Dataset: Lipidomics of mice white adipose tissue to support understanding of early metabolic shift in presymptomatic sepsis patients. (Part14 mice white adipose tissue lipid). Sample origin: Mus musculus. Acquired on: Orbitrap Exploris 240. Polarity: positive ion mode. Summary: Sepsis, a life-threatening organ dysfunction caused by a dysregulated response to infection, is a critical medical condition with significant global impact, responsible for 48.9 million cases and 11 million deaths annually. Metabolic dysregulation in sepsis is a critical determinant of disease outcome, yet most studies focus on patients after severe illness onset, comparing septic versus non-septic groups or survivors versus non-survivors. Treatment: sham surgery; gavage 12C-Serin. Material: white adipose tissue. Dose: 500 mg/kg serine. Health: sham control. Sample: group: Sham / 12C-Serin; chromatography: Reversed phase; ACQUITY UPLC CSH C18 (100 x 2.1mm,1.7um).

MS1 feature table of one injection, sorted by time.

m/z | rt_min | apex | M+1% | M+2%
472.306 | 0.85 | 7.8e5 | - | -
399.217 | 0.85 | 4.7e5 | - | -
253.179 | 0.85 | 3.9e5 | - | -
288.253 | 0.85 | 2.8e5 | - | -
602.448 | 0.85 | 1.6e5 | - | -
202.180 | 0.85 | 1.5e5 | - | -
307.032 | 0.86 | 4.6e5 | - | -
477.223 | 0.86 | 3.3e5 | - | -
209.154 | 0.86 | 2.6e5 | - | -
218.073 | 0.86 | 2.0e5 | - | -
558.422 | 0.86 | 1.7e5 | - | -
329.154 | 0.86 | 1.5e5 | - | -
471.340 | 0.86 | 1.5e5 | - | -
452.322 | 0.87 | 1.3e6 | 25 | -
533.286 | 0.87 | 6.1e5 | 23 | -
460.197 | 0.87 | 5.0e5 | 29 | -
508.384 | 0.87 | 3.1e5 | - | -
848.516 | 0.87 | 2.2e5 | 60 | -
892.542 | 0.87 | 1.6e5 | - | -
514.395 | 0.87 | 1.5e5 | - | -
209.096 | 0.87 | 1.3e5 | - | -
567.364 | 0.88 | 1.0e6 | 28 | -
240.105 | 0.88 | 9.8e5 | - | -
414.227 | 0.88 | 7.7e5 | 34 | -
225.043 | 0.88 | 7.7e5 | - | -
748.542 | 0.88 | 7.1e5 | 38 | -
339.153 | 0.88 | 5.4e5 | 23 | -
224.062 | 0.88 | 4.6e5 | - | -
337.075 | 0.88 | 4.2e5 | 36 | -
792.568 | 0.88 | 3.7e5 | 57 | -
263.128 | 0.88 | 3.6e5 | - | -
281.051 | 0.88 | 3.5e5 | - | -
304.300 | 0.88 | 3.3e5 | - | -
309.030 | 0.88 | 2.8e5 | - | -
283.127 | 0.88 | 2.8e5 | - | -
298.082 | 0.88 | 2.8e5 | - | -
641.396 | 0.88 | 2.4e5 | - | -
442.258 | 0.88 | 2.4e5 | - | -
457.277 | 0.88 | 2.4e5 | - | -
344.280 | 0.88 | 2.2e5 | - | -
634.293 | 0.88 | 2.1e5 | - | -
399.046 | 0.88 | 1.8e5 | - | -
248.059 | 0.88 | 1.7e5 | - | -
315.093 | 0.88 | 1.6e5 | - | -
636.556 | 0.88 | 1.2e5 | - | -
297.082 | 0.89 | 1.3e6 | - | -
478.236 | 0.89 | 5.5e5 | - | -
450.204 | 0.89 | 5.3e5 | 26 | -
331.217 | 0.89 | 5.1e5 | - | -
670.271 | 0.89 | 4.4e5 | - | -
530.347 | 0.89 | 4.3e5 | 33 | -
225.060 | 0.89 | 3.9e5 | - | -
672.268 | 0.89 | 2.8e5 | - | -
428.280 | 0.89 | 2.6e5 | - | -
578.708 | 0.89 | 2.5e5 | - | -
804.490 | 0.89 | 2.5e5 | - | -
866.555 | 0.89 | 2.0e5 | 117 | -
521.991 | 0.89 | 2.0e5 | - | -
299.079 | 0.89 | 2.0e5 | - | -
427.264 | 0.89 | 1.4e5 | - | -
426.342 | 0.89 | 1.4e5 | - | -
704.516 | 0.91 | 8.8e5 | 39 | 15
251.128 | 0.91 | 3.9e5 | - | -
578.039 | 0.91 | 3.7e5 | - | -
430.259 | 0.91 | 2.9e5 | - | -
552.353 | 0.91 | 2.0e5 | - | -
760.463 | 0.91 | 1.8e5 | 64 | -
492.251 | 0.91 | 1.8e5 | - | -
407.182 | 0.91 | 1.6e5 | - | -
1279.775 | 0.91 | 1.5e5 | - | -
660.489 | 0.92 | 1.1e6 | 44 | 12
255.159 | 0.92 | 6.6e5 | - | -
263.121 | 0.92 | 6.0e5 | 17 | -
370.295 | 0.92 | 5.2e5 | 19 | -
297.206 | 0.92 | 4.2e5 | - | -
265.079 | 0.92 | 4.0e5 | - | -
314.233 | 0.92 | 2.2e5 | - | -
313.083 | 0.92 | 2.0e5 | - | -
716.437 | 0.92 | 1.7e5 | - | -
444.274 | 0.92 | 1.5e5 | - | -
240.113 | 0.92 | 1.4e5 | - | -
288.922 | 0.92 | 1.4e5 | - | -
543.843 | 0.92 | 1.3e5 | - | -
381.253 | 0.93 | 2.5e5 | - | -
478.321 | 0.93 | 1.4e5 | - | -
416.119 | 0.94 | 1.3e6 | 22 | 32
350.173 | 0.94 | 7.1e5 | 21 | 30
384.192 | 0.95 | 2.7e5 | 25 | -
478.348 | 0.95 | 1.9e5 | 40 | -
894.636 | 0.95 | 1.7e5 | 75 | -
513.419 | 0.95 | 1.3e5 | - | -
672.410 | 0.95 | 1.3e5 | - | -
628.384 | 0.95 | 1.2e5 | - | -
850.608 | 0.96 | 2.4e5 | - | -
434.322 | 0.96 | 2.3e5 | 43 | -
597.375 | 0.96 | 1.7e5 | 56 | -
243.095 | 0.96 | 1.3e5 | - | -
456.335 | 0.97 | 1.9e5 | 60 | -
376.269 | 0.97 | 1.6e5 | - | -
360.274 | 0.98 | 5.6e5 | 21 | -
